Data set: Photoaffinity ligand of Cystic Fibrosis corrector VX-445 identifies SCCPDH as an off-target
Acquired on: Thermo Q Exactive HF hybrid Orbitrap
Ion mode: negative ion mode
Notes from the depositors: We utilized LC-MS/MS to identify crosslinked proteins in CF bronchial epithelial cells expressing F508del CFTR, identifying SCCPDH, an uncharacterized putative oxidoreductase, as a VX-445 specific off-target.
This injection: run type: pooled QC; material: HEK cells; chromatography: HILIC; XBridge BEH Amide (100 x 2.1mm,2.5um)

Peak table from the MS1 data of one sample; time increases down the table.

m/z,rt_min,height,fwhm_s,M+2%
141.867,4.25,2.7e4,2,-
623.073,4.25,3.9e4,3,30
329.020,4.26,9.9e4,4,-
601.091,4.26,6.7e4,3,27
331.020,4.26,4.0e4,20,-
261.088,4.27,3.6e4,7,-
213.889,4.27,5.7e4,4,-
215.868,4.27,4.3e4,9,-
215.886,4.27,3.7e4,3,-
149.045,4.27,2.8e4,14,-
196.811,4.29,1.7e5,11,-
127.869,4.29,1.5e5,5,-
179.840,4.29,1.4e5,3,-
181.837,4.29,1.3e5,3,-
209.833,4.29,1.1e5,4,-
183.834,4.29,3.7e4,3,-
163.846,4.29,3.6e4,6,-
161.849,4.29,3.4e4,7,-
364.996,4.29,3.3e4,3,-
578.111,4.29,2.6e4,4,-
168.077,4.31,5.6e4,4,-
199.035,4.31,4.5e4,5,-
217.865,4.31,3.4e4,7,-
267.074,4.31,2.0e5,13,-
221.903,4.31,1.5e5,18,-
139.019,4.31,1.3e5,7,-
253.827,4.31,1.2e5,16,-
306.041,4.31,1.0e5,5,-
303.050,4.31,8.8e4,5,-
96.922,4.31,6.7e4,18,-
360.931,4.31,4.7e4,5,-
201.040,4.31,4.3e4,7,-
261.892,4.31,3.9e4,19,-
299.866,4.31,3.7e4,20,-
305.047,4.31,2.9e4,5,-
202.802,4.31,2.6e4,19,-
172.842,4.34,6.9e4,15,-
381.019,4.34,4.4e4,16,-
202.997,4.34,3.6e4,15,-
102.019,4.34,3.4e4,10,-
123.901,4.34,3.3e4,14,-
409.013,4.34,2.5e4,19,-
256.822,4.36,1.7e5,16,-
351.102,4.36,1.2e5,9,-
136.862,4.36,1.1e5,17,-
102.056,4.36,9.3e4,7,-
229.134,4.36,7.2e4,8,-
387.079,4.36,7.1e4,8,-
252.994,4.36,4.4e4,16,-
172.830,4.36,4.4e4,16,-
220.988,4.36,4.3e4,16,-
159.845,4.39,1.8e5,17,-
172.957,4.39,5.7e4,9,-
317.006,4.39,5.6e4,17,-
174.839,4.39,5.5e4,15,-
260.816,4.39,5.3e4,17,-
150.041,4.39,4.5e4,11,-
226.049,4.39,4.3e4,6,-
236.929,4.39,3.8e4,6,-
249.019,4.39,3.1e4,16,-
419.032,4.39,3.1e4,12,-
363.028,4.39,3.1e4,16,-
137.873,4.39,2.7e4,15,-
135.894,4.39,2.7e4,13,-
180.859,4.39,2.6e4,13,-
535.022,4.39,2.4e4,10,-
119.907,4.39,2.4e4,10,-
210.931,4.41,1.3e5,10,-
170.833,4.41,1.0e5,16,-
187.072,4.41,8.6e4,6,-
524.300,4.41,8.5e4,12,-
267.010,4.41,5.7e4,17,-
100.933,4.41,5.7e4,12,-
299.016,4.41,5.5e4,13,-
286.912,4.41,4.2e4,10,-
212.927,4.41,3.7e4,9,-
335.796,4.41,3.3e4,10,-
87.973,4.41,3.1e4,6,-
232.925,4.41,2.5e4,10,-
153.868,4.43,1.9e5,12,-
221.842,4.43,1.3e5,16,-
191.816,4.43,6.2e4,9,-
174.946,4.43,6.1e4,12,-
315.833,4.43,6.0e4,14,-
136.891,4.43,5.6e4,14,-
235.003,4.43,5.5e4,16,-
367.003,4.43,5.1e4,18,-
417.000,4.43,4.3e4,17,-
185.006,4.43,4.1e4,16,-
209.934,4.43,4.0e4,6,-
346.056,4.43,3.6e4,19,-
213.871,4.43,3.1e4,12,-
213.879,4.43,3.0e4,9,-
413.025,4.43,3.0e4,18,-
140.975,4.43,2.8e4,7,-
215.032,4.43,2.7e4,11,-
142.972,4.43,2.7e4,10,-
193.908,4.43,2.4e4,17,-
219.845,4.46,2.0e5,16,-
166.017,4.46,1.2e5,12,-
